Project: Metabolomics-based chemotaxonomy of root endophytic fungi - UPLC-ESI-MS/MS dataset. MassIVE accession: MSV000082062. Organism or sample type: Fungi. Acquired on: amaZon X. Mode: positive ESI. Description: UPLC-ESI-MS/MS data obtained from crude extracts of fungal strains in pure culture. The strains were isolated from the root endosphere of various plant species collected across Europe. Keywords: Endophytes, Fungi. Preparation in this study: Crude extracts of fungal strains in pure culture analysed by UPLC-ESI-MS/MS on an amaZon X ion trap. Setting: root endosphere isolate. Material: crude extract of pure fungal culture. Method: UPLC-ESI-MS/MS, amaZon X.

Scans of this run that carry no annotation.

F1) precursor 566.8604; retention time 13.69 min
- Trace: 415.196 491.309 492.834 509.223
- Minor: 359.147 385.688 388.655 389.260 507.155
- Major: 342.325 387.719 388.235
- Dominant: 341.278 387.231

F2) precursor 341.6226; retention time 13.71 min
- Minor: 104.084 137.092 150.021 177.114 205.084 228.852 324.090 328.958
- Major: 117.082 132.084 135.090 167.154 186.234 191.178 242.178 249.271 267.226 322.325 331.412
- Dominant: 109.095 285.228 323.223

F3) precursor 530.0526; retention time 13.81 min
- Major: 239.063 258.241 265.241 284.209 290.116 313.053 319.126 337.197 349.134 413.320 443.304 447.679 465.188 467.178 483.133 489.209 493.178 510.371 512.314
- Dominant: 367.366 485.203 511.241

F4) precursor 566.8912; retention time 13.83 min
- Trace: 267.163 419.327 437.297 531.347
- Minor: 271.141 283.219 313.305 356.371 357.215 411.186 435.356 447.364 507.304 519.360 521.203 547.293 548.452 549.359 550.345
- Major: 327.150 511.389
- Dominant: 551.342

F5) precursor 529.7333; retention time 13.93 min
- Major: 283.095 349.120 361.325 363.244 375.116 388.285 388.475 405.310 456.211 471.270 474.299 482.779 483.233 485.172 492.685 508.119 510.318 511.257 512.113 512.420 513.293
- Dominant: 360.381

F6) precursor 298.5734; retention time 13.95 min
- Minor: 121.022 143.052 198.147 202.147 219.147 223.178 242.022 268.147 280.928 286.147
- Major: 109.116 110.022 129.053 131.053 151.053 183.209 193.084 243.209 280.252
- Dominant: 252.914 279.258 281.117

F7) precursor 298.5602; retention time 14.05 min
- Major: 110.928 120.088 121.022 169.022 171.017 177.065 177.212 205.053 213.210 240.116 243.115 251.241 253.185 255.147 257.232 261.116 279.900
- Dominant: 186.147 227.076 252.115 252.835 282.303

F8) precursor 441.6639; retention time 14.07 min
- Major: 173.036 199.091 235.106 261.111 287.196 307.231 315.107 345.174 385.337 399.154 421.315 424.425
- Dominant: 233.157 257.232 283.192 331.277 337.123 351.290 353.161 405.375 422.292 423.270

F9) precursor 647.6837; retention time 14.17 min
- Minor: 235.039 273.067 291.107 348.147 367.182 386.264 403.277 423.158 443.227 479.339 527.304 535.257 601.358 628.484 631.337
- Major: 329.124 347.173 385.188 442.248 592.362
- Dominant: 441.261 591.372

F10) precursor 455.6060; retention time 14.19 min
- Major: 320.116 362.209 374.998 408.191 411.150 420.274 426.491
- Dominant: 202.991 315.359 324.085 345.256 357.327 377.279 394.393 396.147 398.333 399.215 421.248 428.713 437.156 437.456 453.533

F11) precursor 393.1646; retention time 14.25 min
- Trace: 150.990 279.840 281.960 373.772
- Minor: 112.872 259.279 259.863 278.755
- Major: 150.001 166.992 260.933 280.086 281.154
- Dominant: 149.013 279.019

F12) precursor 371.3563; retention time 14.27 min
- Trace: 259.934 268.196 324.364
- Minor: 130.070 260.250 324.193
- Major: 111.060 241.145
- Dominant: 129.065 147.031 259.123

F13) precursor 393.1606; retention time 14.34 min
- Trace: 112.942 195.057 250.155 293.179 375.292
- Minor: 113.133 149.997 259.966 260.307 260.826 280.047 282.140 373.208 373.407
- Major: 166.994 279.075 281.134
- Dominant: 149.018

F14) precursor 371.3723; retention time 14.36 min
- Trace: 287.116
- Minor: 112.081 164.063 241.982 253.182 259.982 268.257 295.116 313.179 321.098 327.274 351.301 353.262 368.373 369.250
- Major: 111.069 129.090 147.018 241.087 325.391
- Dominant: 259.164 324.338

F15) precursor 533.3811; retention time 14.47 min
- Minor: 161.163 195.086 251.055 266.159 276.282 283.127 321.190 349.169 365.183 371.452 405.216 447.303 462.304 473.238 487.218 490.303 513.397 515.275 516.505
- Major: 461.265 489.245
- Dominant: 531.328

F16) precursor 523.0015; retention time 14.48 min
- Trace: 333.060 367.232 377.290 405.209 433.241 465.156 475.376 477.201 478.022 479.147
- Minor: 177.113 226.855 283.137 297.306 299.333 381.139 463.216 505.344 507.354
- Dominant: 270.289 298.329

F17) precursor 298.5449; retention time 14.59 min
- Minor: 250.771 251.119 280.084
- Major: 195.053 281.053 282.298
- Dominant: 175.022 252.147 268.058 271.303 279.154

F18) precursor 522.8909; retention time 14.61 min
- Minor: 237.070 269.193 296.330 349.173 350.150 351.113 377.231 391.181 423.300 475.276 477.116 477.431 478.294 504.080 505.145
- Major: 271.333 407.194 503.246 504.428
- Dominant: 297.143 298.333 465.316

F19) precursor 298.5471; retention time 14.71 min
- Minor: 270.308
- Major: 125.053 161.178
- Dominant: 102.053 279.053 280.086

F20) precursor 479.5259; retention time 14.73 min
- Minor: 270.221 306.210 418.393 459.278 460.019 477.269
- Major: 198.073 239.133 307.145 349.184 419.202 420.219 433.353 434.341 435.363 458.249 460.269 461.253 462.370 463.296 464.421
- Dominant: 197.109

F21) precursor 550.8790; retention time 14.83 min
- Trace: 287.070 291.196 296.366 297.345 461.331 523.237 531.315 534.907
- Minor: 283.103 341.082 505.370 506.396 507.208
- Major: 299.280
- Dominant: 298.371 535.328

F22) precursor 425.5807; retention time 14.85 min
- Minor: 214.975 217.058 239.084 275.241 285.807 297.083 301.301 367.266 382.267 383.160 406.918 423.221
- Major: 255.150 307.159 365.131 376.972 378.087 378.343 406.177 408.286 422.240
- Dominant: 407.240

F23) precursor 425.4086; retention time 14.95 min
- Minor: 231.081 243.040 280.978 301.034 353.183 357.187 367.288 377.966 395.272 405.120 406.429 407.866 409.124
- Major: 185.061 239.066 315.077 358.029 365.204 379.214 382.359 408.190
- Dominant: 407.232

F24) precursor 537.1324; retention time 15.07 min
- Minor: 196.040 197.066 252.079 253.041 287.039 342.293 401.198 419.235 461.235 492.279 493.327 499.302 517.337 519.292 535.309
- Major: 256.084 341.321 491.249 497.172
- Dominant: 195.030 251.082 255.147

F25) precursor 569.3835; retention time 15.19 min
- Trace: 327.314 552.397 553.278
- Minor: 256.132 311.172 314.184 371.224
- Major: 255.116 271.099
- Dominant: 313.179

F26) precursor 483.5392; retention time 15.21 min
- Minor: 209.168 239.166 271.254 274.203 284.094 314.141 337.000 343.122 363.136 423.246 425.252 436.313 437.243 441.180 463.360 464.336 467.160 481.349
- Major: 439.189
- Dominant: 283.167 465.272 466.295

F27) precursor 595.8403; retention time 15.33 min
- Trace: 256.100
- Minor: 213.131 314.180 469.203 509.141 537.428
- Major: 255.123 271.114
- Dominant: 313.176

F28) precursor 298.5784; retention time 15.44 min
- Major: 123.075 161.989 214.208 226.085 229.148 250.771 252.271 256.896 280.209 281.116
- Dominant: 256.272 279.303

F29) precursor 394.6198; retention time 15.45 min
- Trace: 186.928 211.108 251.139 253.128 325.253
- Minor: 135.143 225.120 267.098 267.260 269.160 282.203 283.198 309.032 324.128 335.327 337.235 348.232 377.288
- Major: 268.138 322.229 323.220
- Dominant: 134.095

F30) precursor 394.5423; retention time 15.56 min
- Minor: 199.097 211.142 225.113 235.040 251.133 253.111 270.084 281.149 283.186 291.140 309.142 322.229 335.253 336.207 349.190 375.330 377.236
- Major: 134.096 267.153 269.161 323.242
- Dominant: 268.109

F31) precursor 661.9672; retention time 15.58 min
- Trace: 406.245 491.326
- Minor: 490.377
- Major: 405.240 489.342
- Dominant: 495.233 551.266 607.307

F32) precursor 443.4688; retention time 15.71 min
- Major: 271.085 273.207 306.822 311.320 313.137 315.243 325.216 341.289 371.231 397.258 402.358 403.066 423.317 424.291 426.395 441.245
- Dominant: 247.178 261.125 385.260 399.204 425.176 427.170

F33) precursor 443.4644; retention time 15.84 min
- Major: 147.054 189.082 247.153 297.242 306.873 315.127 325.226 367.252 374.291 383.329 386.184 397.271 398.343 423.328 424.299 425.242 426.266 427.283 441.360
- Dominant: 261.060 311.283 385.260

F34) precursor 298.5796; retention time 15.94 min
- Minor: 159.018 256.146
- Major: 226.053 280.334
- Dominant: 264.084 296.367

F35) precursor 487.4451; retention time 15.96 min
- Minor: 229.001 303.185 439.327 443.213
- Major: 264.182 297.268 315.059 367.265 425.293 426.418 428.225 430.220 440.235 441.112 465.142 467.274 468.218 469.292 471.235
- Dominant: 305.141 429.239 485.357

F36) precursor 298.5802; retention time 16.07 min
- Minor: 111.049 204.021 243.271 251.178 263.272
- Major: 254.178
- Dominant: 268.276

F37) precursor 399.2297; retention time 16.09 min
- Minor: 296.156 298.320 315.949 325.166 352.085 352.988 365.190 397.219
- Major: 127.116 199.064 217.048 311.354 313.023 340.169 341.303 355.279 379.210 380.345 382.472 391.054
- Dominant: 147.030 299.092

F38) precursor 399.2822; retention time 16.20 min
- Minor: 216.981 217.187 240.133 257.240 296.124 296.303 327.375 351.117 354.295 376.833
- Major: 147.013 164.024 199.047 243.959 283.229 300.046 311.233 341.233 353.090 378.273 382.203
- Dominant: 299.095

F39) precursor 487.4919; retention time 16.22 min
- Minor: 203.179 246.055 247.036 249.010 468.266 470.421
- Major: 188.897 217.104 289.183 315.132 427.171 429.226 430.309 431.337 439.298 443.227 445.194
- Dominant: 264.117 305.084 441.343 471.225 485.364

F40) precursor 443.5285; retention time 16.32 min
- Major: 240.116 262.141 314.155 315.084 329.163 330.217 340.203 367.217 371.158 374.266 382.290 383.283 386.130 395.178 397.199 399.267 401.228 407.354 426.390 427.315
- Dominant: 261.114 385.261

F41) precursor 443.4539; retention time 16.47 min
- Major: 175.027 226.945 272.162 285.190 315.112 363.257 374.315 382.360 383.267 384.162 386.259 396.443 397.175 425.297 426.185 427.340 441.270
- Dominant: 247.117 261.084 385.354 399.049 427.143

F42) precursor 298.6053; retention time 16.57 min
- Minor: 238.949 252.801
- Major: 177.022 268.334
- Dominant: 253.135 269.241 270.210 281.241 282.241

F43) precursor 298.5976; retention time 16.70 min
- Minor: 219.235
- Major: 159.147 186.084 268.327 279.240 282.959
- Dominant: 166.178 252.116 252.961 254.178 255.209

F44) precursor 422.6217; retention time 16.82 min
- Trace: 195.085 296.174 321.128
- Minor: 148.098 322.223 350.286 351.208 377.267
- Major: 134.097 337.255
- Dominant: 336.255

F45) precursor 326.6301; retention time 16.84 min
- Trace: 249.204
- Minor: 184.236 187.205
- Dominant: 186.214

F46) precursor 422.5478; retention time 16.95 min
- Trace: 162.169 195.064 296.229 338.276 364.280
- Minor: 134.093 148.127 321.103 322.213 350.200 351.273 377.215
- Major: 337.247
- Dominant: 336.242

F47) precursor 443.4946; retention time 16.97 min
- Major: 179.108 215.064 226.879 244.209 261.215 271.216 357.254 382.277 386.354 396.899 397.169 424.324 425.243 425.500 426.354 427.208 441.364
- Dominant: 261.051 311.165 385.186 398.354 399.126

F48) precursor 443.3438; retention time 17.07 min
- Major: 133.138 261.222 262.084 271.043 287.228 299.241 315.164 316.323 367.242 397.005 397.313 423.169 423.461 424.164 427.293 441.255
- Dominant: 259.072 261.062 283.249 357.121 385.248 399.142

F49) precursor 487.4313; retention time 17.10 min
- Major: 259.226 265.307 306.169 359.142 367.284 371.206 399.119 415.233 423.216 429.427 430.242 440.951 443.214 446.297 470.378
- Dominant: 264.182 305.121 315.114 429.216 441.335 471.265 485.417

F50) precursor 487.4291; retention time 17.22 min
- Major: 231.175 259.071 273.170 303.133 315.150 319.010 339.102 359.092 361.168 367.324 375.154 430.276 443.283 468.276 469.250 470.674
- Dominant: 264.117 305.099 429.309 441.162 471.316 485.359

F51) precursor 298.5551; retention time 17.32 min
- Dominant: 279.085 280.116

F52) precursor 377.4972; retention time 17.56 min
- Minor: 183.061 195.142 197.058 199.102 209.138 211.109 213.182 223.142 227.249 252.122 254.195 265.217 269.148 279.158 295.207 307.164
- Major: 251.110 253.163 283.229 294.181 297.209
- Dominant: 293.195

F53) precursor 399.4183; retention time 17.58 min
- Minor: 149.098 314.223 321.237 368.084 381.958 383.209
- Major: 197.971 217.003 225.060 283.263 296.341 309.165 315.282 341.186 353.071 355.186 356.065 380.388
- Dominant: 147.071 199.078 299.085 311.268

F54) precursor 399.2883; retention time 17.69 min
- Minor: 229.039 281.131 300.157 374.950
- Major: 142.991 147.032 181.950 199.012 217.012 296.338 307.772 329.121 339.235 341.294 356.361 376.102 379.091 380.230 381.301 382.082
- Dominant: 299.071 311.262

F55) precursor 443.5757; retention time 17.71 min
- Major: 265.150 271.093 278.864 302.087 315.061 325.160 382.311 415.197 424.104 424.346 435.337
- Dominant: 261.028 306.811 369.121 385.362 397.136 398.182 398.912 399.224 425.286 426.350 427.281

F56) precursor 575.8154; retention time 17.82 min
- Major: 265.251 335.175 447.243 510.896 529.308 529.557 530.295 531.156 533.307 551.709 552.689 553.105 553.380 554.104 554.666 556.385 556.947 557.280 558.330 559.120
- Dominant: 319.199 455.351

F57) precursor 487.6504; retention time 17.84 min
- Major: 264.132 265.171 287.099 323.790 353.991 405.858 415.230 441.275 443.020 457.070 462.748 463.956 464.275 464.452 465.027 468.416 473.188 475.150
- Dominant: 305.139 465.233 467.874 471.247

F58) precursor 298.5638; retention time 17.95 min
- Major: 141.955 144.050 155.022 158.147 174.834 181.116 199.030 241.991 257.018 268.151 269.053 270.334 272.845 272.995 279.026 279.838 280.044 280.183 286.147
- Dominant: 186.064 255.832 281.205

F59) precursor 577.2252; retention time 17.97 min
- Minor: 239.197 247.225 265.272 301.179 313.294 322.243 401.126 455.224 495.281 530.561 535.094 552.515 555.043 557.372 557.602 557.948 558.736 559.279 560.220 560.666 575.538
- Dominant: 575.335

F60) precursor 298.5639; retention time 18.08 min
- Major: 111.053 128.961 151.116 186.085 224.147 226.084 237.084 251.149 253.209 254.865 268.300 268.991 269.924 273.760 283.303 285.022
- Dominant: 240.179 245.084 269.304 275.829 279.232 280.060

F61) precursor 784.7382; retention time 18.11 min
- Major: 639.118 684.793 721.400 754.105 759.280 763.905
- Dominant: 449.491 504.338 522.053 522.332 598.379 616.525 685.649 723.387 738.421 746.970 761.591 764.512 765.659 766.713 768.898 774.117

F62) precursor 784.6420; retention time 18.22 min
- Major: 603.584 694.806 696.508 705.619 713.303 723.897 724.635 736.221 736.437 764.806 765.522 780.522
- Dominant: 624.030 705.166 722.906 738.883 741.324 748.214 766.264 767.716 768.898 772.656

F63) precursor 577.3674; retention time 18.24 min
- Major: 456.278 459.248 496.928 499.095 507.397 519.212 531.146 532.158 539.891 550.992 557.847 559.291 564.212 566.230 572.456
- Dominant: 469.680 496.142 531.681 554.694 558.923 560.337 575.268
